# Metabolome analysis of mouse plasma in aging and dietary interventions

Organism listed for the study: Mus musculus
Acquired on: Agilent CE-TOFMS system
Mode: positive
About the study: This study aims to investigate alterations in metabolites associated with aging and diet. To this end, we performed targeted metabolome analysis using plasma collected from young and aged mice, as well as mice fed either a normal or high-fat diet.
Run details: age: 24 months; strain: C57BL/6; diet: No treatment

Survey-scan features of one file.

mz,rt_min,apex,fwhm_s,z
203.078,29.83,2.6e3,119,-
107.072,29.86,3.7e3,10,-
87.081,29.86,2.7e3,13,-
297.239,29.88,3.0e3,25,-
125.039,29.91,3.0e3,67,-
64.985,29.92,2.6e3,7,-
65.921,29.93,1.0e4,4,-
425.220,29.97,6.9e3,11,-
66.855,29.97,3.9e3,6,-
93.049,29.97,3.3e3,7,-
66.648,29.98,4.3e3,3,-
182.033,29.99,3.3e3,17,-
66.190,30.00,1.3e4,6,-
116.996,30.00,5.2e3,8,-
68.022,30.00,3.9e3,6,-
107.069,30.00,3.8e3,8,-
66.446,30.01,5.5e3,6,-
66.695,30.02,4.3e3,5,-
65.789,30.03,1.3e4,5,-
55.037,30.05,1.1e4,16,-
66.719,30.05,4.1e3,7,-
66.978,30.05,3.4e3,6,-
64.980,30.05,2.8e3,7,-
425.213,30.06,6.3e3,6,-
87.078,30.08,2.6e3,33,-
457.353,30.10,3.3e3,182,-
67.276,30.11,2.8e3,9,-
65.986,30.13,9.0e3,8,-
68.016,30.13,4.4e3,25,-
203.078,30.13,2.6e3,61,-
153.035,30.15,6.7e3,3,-
369.301,30.15,4.9e3,407,-
377.330,30.15,3.2e3,151,-
66.672,30.16,4.3e3,5,-
153.030,30.19,7.3e3,5,-
135.023,30.20,3.1e3,9,-
97.171,30.21,4.2e3,33,-
487.359,30.21,3.3e3,25,-
67.318,30.21,2.7e3,6,-
93.052,30.22,2.9e3,19,-
68.072,30.23,2.6e3,7,-
66.841,30.28,3.7e3,4,-
66.936,30.29,3.7e3,5,-
182.033,30.33,3.3e3,21,-
68.020,30.36,4.1e3,11,-
64.017,30.36,3.2e3,21,-
68.076,30.36,2.7e3,10,-
267.234,30.36,2.6e3,50,-
66.333,30.37,6.6e3,5,-
107.069,30.37,3.6e3,13,-
66.230,30.38,8.4e3,10,-
66.028,30.39,9.2e3,8,-
66.860,30.40,3.5e3,8,-
65.818,30.41,1.2e4,5,-
66.160,30.42,1.3e4,18,-
66.211,30.43,8.4e3,7,-
162.995,30.45,4.0e3,13,-
66.371,30.47,6.4e3,5,-
297.239,30.47,2.9e3,7,-
67.375,30.47,2.6e3,7,-
55.037,30.48,1.1e4,3,-
64.016,30.48,2.8e3,6,-
66.488,30.49,5.4e3,8,-
93.051,30.49,3.1e3,15,-
67.219,30.49,3.0e3,6,-
66.196,30.51,1.3e4,5,-
153.035,30.51,7.0e3,25,-
107.072,30.52,4.2e3,53,-
66.024,30.55,8.7e3,3,-
66.672,30.55,4.5e3,5,-
425.213,30.56,7.0e3,19,-
65.991,30.57,9.3e3,7,-
66.615,30.60,4.7e3,7,-
66.549,30.61,5.0e3,11,-
66.521,30.61,4.8e3,7,-
66.160,30.62,1.3e4,5,-
66.427,30.63,5.8e3,7,-
67.342,30.63,2.6e3,4,-
153.031,30.66,7.1e3,25,-
135.027,30.66,3.4e3,41,-
68.076,30.66,2.6e3,6,-
116.996,30.67,5.8e3,34,-
84.962,30.68,3.0e3,72,-
66.559,30.70,5.0e3,7,-
182.033,30.70,3.2e3,14,-
55.037,30.75,1.0e4,9,-
83.149,30.76,2.7e3,82,-
87.081,30.77,2.7e3,21,-
66.230,30.79,8.5e3,6,-
66.408,30.82,6.2e3,11,-
162.991,30.82,4.6e3,25,-
68.014,30.82,3.8e3,7,-
135.023,30.82,3.0e3,6,-
66.832,30.83,3.8e3,8,-
165.014,30.85,2.6e3,79,-
182.038,30.89,3.0e3,9,-
67.030,30.91,3.5e3,5,-
68.076,30.92,2.6e3,5,-
55.037,30.95,1.1e4,9,-
107.069,30.96,4.2e3,9,-
68.019,30.96,3.9e3,11,-
135.024,30.96,3.0e3,3,-
67.257,30.96,2.9e3,3,-
425.220,30.97,6.7e3,9,-
162.991,30.98,5.4e3,95,-
84.959,30.98,3.3e3,9,-
66.024,30.99,9.3e3,14,-
66.949,31.01,3.3e3,6,-
66.181,31.03,1.3e4,9,-
66.230,31.05,8.3e3,6,-
66.766,31.05,4.0e3,3,-
55.037,31.06,1.0e4,7,-
66.531,31.06,5.3e3,7,-
66.550,31.06,4.8e3,5,-
297.239,31.08,2.6e3,9,-
68.022,31.12,4.4e3,11,-
116.996,31.16,5.5e3,15,-
107.073,31.18,3.6e3,13,-
182.033,31.19,3.4e3,80,-
385.291,31.19,2.9e3,86,-
66.681,31.21,4.2e3,4,-
153.035,31.22,6.6e3,6,-
65.883,31.23,1.1e4,5,-
66.230,31.23,8.3e3,5,-
425.213,31.23,6.7e3,15,-
65.827,31.25,1.2e4,4,-
135.027,31.25,3.2e3,37,-
67.333,31.25,2.7e3,7,-
55.037,31.26,1.1e4,6,-
65.996,31.26,9.2e3,3,-
66.700,31.26,4.3e3,5,-
311.260,31.28,4.5e3,8,-
68.079,31.28,2.9e3,7,-
97.211,31.31,2.7e3,9,-
66.160,31.32,1.3e4,3,-
66.992,31.32,3.5e3,5,-
93.049,31.32,3.1e3,9,-
267.228,31.33,2.6e3,7,-
66.950,31.35,3.4e3,6,-
66.775,31.37,3.9e3,9,-
64.979,31.37,2.6e3,5,-
87.080,31.39,2.7e3,31,-
67.294,31.39,2.7e3,5,-
55.037,31.41,1.1e4,5,-
116.986,31.41,4.4e3,6,-
68.998,31.43,5.8e3,149,-
66.761,31.43,3.9e3,4,-
66.160,31.46,1.3e4,6,-
65.996,31.47,9.4e3,5,-
425.220,31.48,6.5e3,15,-
107.072,31.49,3.7e3,16,-
67.219,31.52,3.0e3,7,-
67.408,31.52,2.7e3,9,-
83.149,31.53,2.8e3,32,-
66.728,31.56,4.0e3,4,-
65.841,31.57,1.2e4,4,-
55.037,31.58,1.1e4,5,-
65.785,31.60,1.3e4,8,-
66.813,31.60,4.0e3,13,-
66.936,31.61,3.5e3,11,-
135.023,31.62,3.2e3,8,-
67.021,31.65,3.2e3,7,-
84.962,31.67,2.9e3,69,-
66.427,31.70,5.6e3,6,-
68.017,31.70,4.0e3,19,-
66.794,31.70,3.8e3,5,-
87.080,31.70,2.8e3,29,-
182.033,31.71,3.4e3,80,-
66.029,31.72,8.8e3,6,-
66.160,31.77,1.3e4,12,-
66.253,31.77,7.9e3,6,-
66.366,31.77,6.2e3,5,-
385.291,31.78,2.8e3,97,-
66.578,31.79,4.8e3,5,-
67.200,31.82,3.1e3,6,-
116.991,31.85,6.3e3,5,-
68.022,31.87,3.8e3,9,-
65.836,31.88,1.2e4,6,-
66.625,31.90,4.7e3,7,-
66.813,31.90,3.8e3,4,-
66.709,31.91,4.4e3,6,-
97.173,31.91,3.9e3,8,-
67.162,31.95,4.1e3,11,-
107.069,31.95,3.8e3,5,-
66.343,31.96,7.0e3,7,-
135.027,31.96,3.4e3,27,-
65.846,31.99,1.2e4,5,-
65.996,32.00,9.1e3,4,-
93.049,32.00,2.9e3,7,-
65.921,32.01,1.0e4,5,-
66.870,32.01,3.5e3,7,-
65.911,32.05,1.0e4,6,-
66.681,32.06,4.4e3,7,-
66.653,32.06,4.4e3,6,-
65.939,32.07,1.0e4,5,-
66.615,32.07,5.0e3,4,-
377.322,32.07,3.3e3,4,-
425.220,32.08,6.1e3,6,-
65.991,32.09,9.4e3,5,-
116.996,32.09,5.0e3,6,-
97.203,32.10,2.7e3,6,-
153.031,32.12,7.6e3,69,-
152.047,32.12,2.9e3,1107,-
135.023,32.13,3.2e3,9,-
425.213,32.15,6.6e3,11,-
297.239,32.15,2.8e3,16,-
68.020,32.16,4.5e3,16,-
97.171,32.16,4.0e3,37,-
67.021,32.16,3.4e3,7,-
67.242,32.16,2.9e3,5,-
297.245,32.18,2.8e3,7,-
65.977,32.19,9.4e3,5,-
66.024,32.19,9.2e3,12,-
66.230,32.19,8.8e3,20,-
67.007,32.19,3.1e3,5,-
64.017,32.20,3.7e3,171,-
107.073,32.22,3.4e3,14,-
68.072,32.22,2.7e3,7,-
153.031,32.23,6.9e3,7,-
68.017,32.23,4.1e3,5,-
67.295,32.26,2.7e3,7,-
182.038,32.28,3.0e3,6,-
68.020,32.29,4.1e3,10,-
135.027,32.30,3.0e3,17,-
425.220,32.32,6.5e3,13,-
311.254,32.32,4.7e3,11,-
83.149,32.32,2.6e3,8,-
65.986,32.33,9.7e3,5,-
66.305,32.33,7.0e3,4,-
66.206,32.36,9.1e3,6,-
66.160,32.37,1.4e4,7,-
93.052,32.40,3.0e3,49,-
116.996,32.42,5.0e3,7,-
66.182,32.45,1.3e4,6,-
55.037,32.45,1.1e4,13,-
66.888,32.45,3.4e3,11,-
107.073,32.46,3.9e3,10,-
68.016,32.48,4.4e3,5,-
84.962,32.48,2.9e3,4,-
87.080,32.48,2.8e3,55,-
116.991,32.49,5.6e3,5,-
135.023,32.49,3.1e3,9,-
164.984,32.50,2.7e3,53,-
65.991,32.51,9.1e3,5,-
162.995,32.52,3.9e3,7,-
66.564,32.53,5.0e3,5,-
66.785,32.53,3.8e3,7,-
65.878,32.56,1.1e4,5,-
83.149,32.59,2.8e3,7,-
64.979,32.61,2.8e3,7,-
55.037,32.67,1.1e4,7,-
66.024,32.67,8.9e3,8,-
66.564,32.69,5.0e3,6,-
65.944,32.70,1.0e4,4,-
107.069,32.70,3.8e3,13,-
93.049,32.70,3.1e3,9,-
162.991,32.72,4.6e3,35,-
135.023,32.72,3.2e3,4,-
68.020,32.73,4.8e3,10,-
66.408,32.76,6.1e3,10,-
153.035,32.77,6.7e3,6,-
66.306,32.78,7.1e3,7,-
107.072,32.78,3.2e3,7,-
68.076,32.79,2.6e3,7,-
66.672,32.80,4.5e3,4,-
66.865,32.81,3.5e3,9,-
67.025,32.81,3.3e3,8,-
122.059,32.82,3.4e3,858,-
65.996,32.83,9.0e3,6,-
68.998,32.83,5.6e3,42,-
66.653,32.83,4.4e3,9,-
93.052,32.83,3.2e3,33,-
65.963,32.85,9.7e3,6,-
425.213,32.85,6.7e3,17,-
165.063,32.85,6.1e3,368,-
425.220,32.86,6.6e3,13,-
66.484,32.86,5.4e3,7,-
66.028,32.87,9.3e3,5,-
107.069,32.87,4.0e3,13,-
66.907,32.88,3.5e3,9,-
135.027,32.90,3.5e3,11,-
297.245,32.90,2.8e3,10,-
65.991,32.92,9.0e3,4,-
68.023,32.93,4.1e3,5,-
66.964,32.95,3.3e3,7,-
135.024,32.96,3.0e3,3,-
68.019,32.98,4.1e3,3,-
66.493,32.99,5.5e3,5,-
107.073,32.99,3.9e3,7,-
67.323,32.99,2.6e3,5,-
66.992,33.02,3.2e3,7,-
116.996,33.03,5.1e3,5,-
67.219,33.03,3.0e3,5,-
55.037,33.05,1.1e4,17,-
135.027,33.05,3.0e3,13,-
182.033,33.08,3.5e3,58,-
66.794,33.09,3.9e3,7,-
66.879,33.10,3.4e3,4,-
83.149,33.10,2.8e3,23,-
66.855,33.12,3.6e3,9,-
64.975,33.12,2.6e3,4,-
66.926,33.13,3.4e3,5,-
65.743,33.15,1.4e4,5,-
297.239,33.16,2.6e3,23,-
153.031,33.17,7.9e3,61,-
67.257,33.17,2.8e3,4,-
203.078,33.17,2.6e3,31,-
65.968,33.18,9.3e3,3,-
66.903,33.18,3.4e3,8,-
93.049,33.19,3.0e3,25,-
116.986,33.20,5.3e3,4,-
117.007,33.20,3.1e3,4,-
55.037,33.22,1.1e4,11,-
66.230,33.22,8.3e3,3,-
75.081,33.28,6.0e3,927,-
107.069,33.29,4.2e3,5,-
65.743,33.31,1.4e4,8,-
66.898,33.31,3.6e3,9,-
66.230,33.32,8.5e3,7,-
153.035,33.35,6.9e3,6,-
158.089,33.35,3.4e3,1071,-
64.980,33.35,2.7e3,9,-
66.667,33.36,4.3e3,7,-
297.245,33.36,2.6e3,7,-
182.033,33.37,3.3e3,10,-
66.992,33.39,3.3e3,9,-
67.025,33.39,3.3e3,5,-
66.343,33.40,6.3e3,4,-
135.027,33.40,3.2e3,17,-
84.962,33.40,3.1e3,65,-
425.220,33.42,6.7e3,13,-
65.986,33.46,9.1e3,6,-
311.254,33.46,5.0e3,133,-
153.031,33.49,7.1e3,19,-
55.037,33.51,9.8e3,8,-
65.944,33.55,1.0e4,4,-
66.362,33.56,6.3e3,6,-
385.291,33.56,2.7e3,39,1
66.160,33.57,1.3e4,12,-
66.211,33.57,8.9e3,10,-
66.253,33.57,7.9e3,4,-
97.211,33.57,2.7e3,5,-
64.020,33.58,3.2e3,5,-
67.256,33.58,2.9e3,5,-
116.996,33.60,5.8e3,11,-
107.069,33.63,3.7e3,11,1
107.072,33.66,3.8e3,29,-
129.033,33.67,4.9e3,223,-
68.997,33.69,5.4e3,11,-
425.213,33.70,6.6e3,13,-
68.018,33.71,4.3e3,34,-
67.238,33.73,3.0e3,7,-
425.220,33.75,7.5e3,13,-
66.024,33.76,9.2e3,21,-
84.962,33.76,2.8e3,9,-
64.020,33.78,2.9e3,15,-
55.037,33.79,1.0e4,7,-
153.035,33.79,6.4e3,3,-
182.033,33.79,3.6e3,51,-
297.239,33.83,3.2e3,17,-
68.998,33.85,5.5e3,34,-
93.052,33.86,3.1e3,26,-
64.016,33.87,3.1e3,15,-
67.002,33.89,3.1e3,4,-
66.465,33.90,5.7e3,3,-
116.986,33.90,4.8e3,7,-
65.893,33.91,1.1e4,5,-
66.286,33.95,7.3e3,4,-
93.049,33.95,3.4e3,22,-
65.855,33.97,1.2e4,4,-
107.073,33.97,3.6e3,19,-
457.353,33.97,3.1e3,74,-
107.069,33.99,3.9e3,15,-
87.080,33.99,2.7e3,51,-
153.031,34.00,7.5e3,16,-
162.995,34.00,4.2e3,15,-
67.233,34.00,3.0e3,7,-
84.959,34.00,2.7e3,13,-
66.324,34.03,7.0e3,9,-
164.984,34.05,2.6e3,103,-
116.996,34.06,4.9e3,7,-
66.747,34.07,3.9e3,7,-
66.418,34.08,6.1e3,7,-
66.903,34.08,3.5e3,7,-
65.790,34.10,1.3e4,10,-
425.213,34.10,6.2e3,13,-
297.239,34.10,2.8e3,23,-
64.019,34.10,2.8e3,5,-
84.962,34.10,2.7e3,19,-
93.052,34.10,2.6e3,8,-
68.021,34.12,4.3e3,15,-
55.037,34.13,1.1e4,9,-
67.181,34.13,3.3e3,7,-
385.291,34.13,2.6e3,112,-
425.220,34.15,6.3e3,3,-
66.667,34.15,4.4e3,5,-
68.018,34.17,3.6e3,7,-
107.069,34.19,3.8e3,6,-
457.353,34.20,3.3e3,86,-
66.389,34.22,6.7e3,5,-
